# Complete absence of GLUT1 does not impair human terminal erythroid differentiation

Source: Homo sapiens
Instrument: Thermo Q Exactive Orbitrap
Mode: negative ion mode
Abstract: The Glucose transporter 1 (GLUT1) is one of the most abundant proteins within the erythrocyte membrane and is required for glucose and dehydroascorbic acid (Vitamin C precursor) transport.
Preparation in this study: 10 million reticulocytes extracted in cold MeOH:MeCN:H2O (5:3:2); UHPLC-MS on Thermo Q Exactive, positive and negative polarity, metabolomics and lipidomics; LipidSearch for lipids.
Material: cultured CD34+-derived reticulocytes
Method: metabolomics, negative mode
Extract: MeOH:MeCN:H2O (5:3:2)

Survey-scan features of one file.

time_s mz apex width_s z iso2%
114 291.1599 4.6e4 2 - -
114 480.3090 4.5e4 7 1 -
114 530.3012 3.8e4 3 1 30
114 283.1033 3.0e4 8 - -
114 557.3199 2.9e4 3 1 -
114 417.2286 2.8e4 2 - -
114 169.0858 2.2e4 5 - -
114 608.3179 2.1e4 3 1 -
114 150.0005 2.1e4 3 - -
114 321.1738 2.0e4 2 - -
114 183.0441 1.7e4 26 - -
114 295.0503 1.5e4 2 - -
114 612.2606 1.5e4 3 - -
114 256.1914 1.3e4 2 - -
114 315.0986 1.2e4 3 - -
114 275.1684 1.2e4 2 - -
114 235.0970 1.2e4 3 - -
114 125.0957 1.1e4 3 - -
114 316.8898 9.3e3 5 - -
114 173.0807 6.3e3 24 - -
114 140.9848 5.7e3 14 - -
114 88.0024 5.6e3 11 - -
114 355.2309 5.5e3 8 - -
114 171.0652 4.5e3 18 - -
114 396.1454 5.7e4 2 - -
114 261.0252 5.1e4 6 - -
114 369.1267 4.9e4 2 - -
114 183.0116 4.7e4 4 - -
114 554.3457 4.6e4 3 1 -
114 555.2727 3.9e4 2 - -
114 395.1295 3.8e4 2 - -
114 323.1683 3.8e4 3 - -
114 305.0321 3.6e4 8 1 -
114 449.1291 3.4e4 5 1 -
114 201.1487 3.2e4 2 - -
114 207.1051 3.2e4 9 - -
114 571.2881 2.8e4 2 - -
114 99.9241 2.7e4 14 - -
114 383.0440 2.1e4 1 - -
114 295.0855 1.9e4 7 - -
114 383.0095 1.9e4 5 1 -
114 299.1860 1.6e4 3 - -
114 211.1264 1.4e4 11 - -
114 238.9121 1.4e4 6 - -
114 171.1379 1.1e4 23 - -
114 199.1694 1.1e4 14 - -
114 349.2037 1.1e4 9 - -
114 339.2358 1.0e4 7 - -
114 304.0359 1.0e4 7 - -
114 448.1327 9.6e3 3 - -
114 273.0749 8.7e3 6 - -
114 153.0908 8.3e3 4 - -
114 223.1332 7.4e3 5 - -
114 132.8664 7.1e3 7 - -
114 255.1961 6.9e3 3 - -
114 253.2168 6.9e3 13 - -
114 529.2780 6.8e3 8 - -
114 419.2468 6.8e3 9 - -
114 79.9548 6.7e3 5 - -
114 167.1065 5.5e3 4 - -
114 382.0132 5.2e3 4 - -
115 281.1755 3.4e4 2 - -
115 597.3041 2.9e4 3 - -
115 377.1584 2.2e4 2 - -
115 329.2878 1.5e4 6 - -
115 117.0178 6.9e3 15 - -
115 327.2173 5.7e3 6 - -
115 552.3665 5.1e3 5 - -
115 219.0870 5.0e3 9 - -
115 284.2673 4.8e3 10 - -
115 397.2544 4.5e3 3 - -
115 157.0494 4.3e3 11 - -
115 305.2151 2.8e4 2 - -
115 673.1861 2.4e4 2 - -
115 649.1415 2.2e4 2 - -
115 337.1841 2.2e4 2 - -
115 775.2728 1.7e4 2 - -
115 522.2832 1.3e4 2 - -
115 215.1280 1.0e4 3 - -
115 373.2413 8.6e3 11 - -
115 367.2614 4.5e3 2 - -
116 277.1441 4.1e4 2 - -
116 421.2260 3.2e4 2 - -
116 243.1596 2.5e4 3 - -
116 409.1451 2.2e4 2 - -
116 255.1597 1.3e4 4 - -
116 665.3544 1.1e4 2 1 -
116 374.2097 9.2e3 3 - -
116 332.1736 7.5e3 2 - -
116 265.1805 3.6e4 2 - -
116 257.1753 3.5e4 2 - -
116 225.1489 2.2e4 5 - -
116 323.1896 2.1e4 1 - -
116 235.1333 2.0e4 2 - -
116 211.1331 1.7e4 7 - -
116 118.8982 7.6e3 3 - -
116 233.1542 4.9e3 13 - -
117 291.1598 5.7e4 2 1 -
117 407.1868 3.7e4 2 1 -
117 350.2099 3.2e4 3 - -
117 307.1546 3.1e4 1 - -
117 270.2072 3.0e4 3 - -
117 485.2785 2.9e4 2 - -
117 253.1441 2.8e4 2 - -
117 373.0448 2.4e4 4 - -
117 529.3045 1.8e4 1 - -
117 367.2153 1.6e4 2 - -
117 319.2309 1.6e4 2 - -
117 411.2392 1.1e4 2 - -
117 423.1611 1.1e4 2 - -
117 556.3174 1.0e4 3 - -
117 256.2358 7.8e3 15 - -
117 351.1339 5.7e4 2 - -
117 439.1246 4.9e4 2 - -
117 307.1945 4.2e4 2 - -
117 701.4478 2.6e4 2 - -
117 375.1785 2.6e4 2 - -
117 217.8531 2.3e4 8 - -
117 535.3032 1.9e4 2 - -
117 677.3578 1.8e4 2 - -
117 424.1771 1.5e4 2 - -
117 71.0123 1.3e4 2 - -
117 583.3361 9.1e3 3 - -
117 380.2569 6.6e3 5 - -
118 387.2860 3.9e4 2 - -
118 409.0955 2.4e4 2 - -
118 343.2123 1.9e4 2 - -
118 638.3308 1.7e4 2 - -
118 99.0071 1.4e4 3 - -
118 624.2244 1.4e4 2 - -
118 659.2282 1.3e4 2 - -
118 895.5043 7.7e3 6 - -
118 482.2540 6.9e3 9 - -
118 218.8516 6.3e3 3 - -
118 351.0340 4.6e4 2 - -
118 353.2153 4.1e4 3 1 -
118 448.2734 3.7e4 2 - -
118 573.2073 3.4e4 2 - -
118 561.3190 3.3e4 1 - -
118 372.1659 2.5e4 3 - -
118 949.5201 2.2e4 2 - -
118 925.5186 2.2e4 2 - -
118 345.1467 2.0e4 2 - -
118 353.0311 1.9e4 2 - -
118 888.4695 1.4e4 8 - -
118 778.5548 1.3e4 7 - -
118 474.2566 1.3e4 2 - -
118 572.3368 1.2e4 2 - -
118 747.5653 1.1e4 10 - -
118 793.5339 1.0e4 8 1 -
118 750.5274 8.7e3 8 - -
118 638.3665 8.4e3 3 - -
118 842.5840 8.2e3 7 - -
118 257.0759 4.6e4 2 - -
118 365.0877 4.4e4 2 - -
118 305.0667 3.6e4 2 - -
118 608.3201 2.0e4 2 - -
118 678.3613 1.7e4 3 - -
118 538.3139 1.6e4 2 - -
118 833.5143 1.4e4 9 - -
118 155.1064 1.1e4 11 - -
118 445.2953 6.8e3 3 - -
119 267.1137 4.4e4 3 - -
119 229.1802 2.1e4 4 - -
119 295.1546 1.6e4 2 - -
119 951.5380 1.3e4 3 - -
119 235.1698 8.4e3 3 - -
119 364.2490 5.0e4 2 - -
119 192.0655 4.2e4 2 - -
119 927.5363 1.4e4 2 - -
119 848.4832 9.6e3 10 - -
119 229.1436 8.6e3 4 - -
120 211.0942 6.1e4 2 - -
120 473.4024 5.9e4 2 1 -
120 243.0320 2.9e4 2 - -
120 225.1101 2.5e4 1 - -
120 193.0860 2.3e4 2 - -
120 311.1170 1.4e4 12 - -
120 650.3672 1.4e4 2 - -
120 297.2428 1.4e4 2 - -
120 306.1997 1.2e4 8 - -
120 818.5897 6.6e3 10 - -
120 327.2174 5.5e3 2 - -
120 275.0360 5.8e4 2 - -
120 804.5754 5.2e4 9 1 16
120 840.5750 5.0e4 8 1 -
120 227.0214 4.6e4 1 - -
120 760.5124 3.5e4 7 - -
120 832.5101 3.4e4 9 - -
120 74.9881 3.2e4 2 - -
120 281.1752 3.1e4 2 - -
120 437.2674 2.8e4 2 - -
120 790.5959 2.6e4 7 1 -
120 271.1908 2.6e4 2 - -
120 277.1441 2.6e4 3 - -
120 299.0260 2.3e4 2 - -
120 481.2985 2.1e4 2 - -
120 251.1647 2.0e4 3 - -
120 551.3802 1.9e4 2 - -
120 299.1858 1.8e4 2 - -
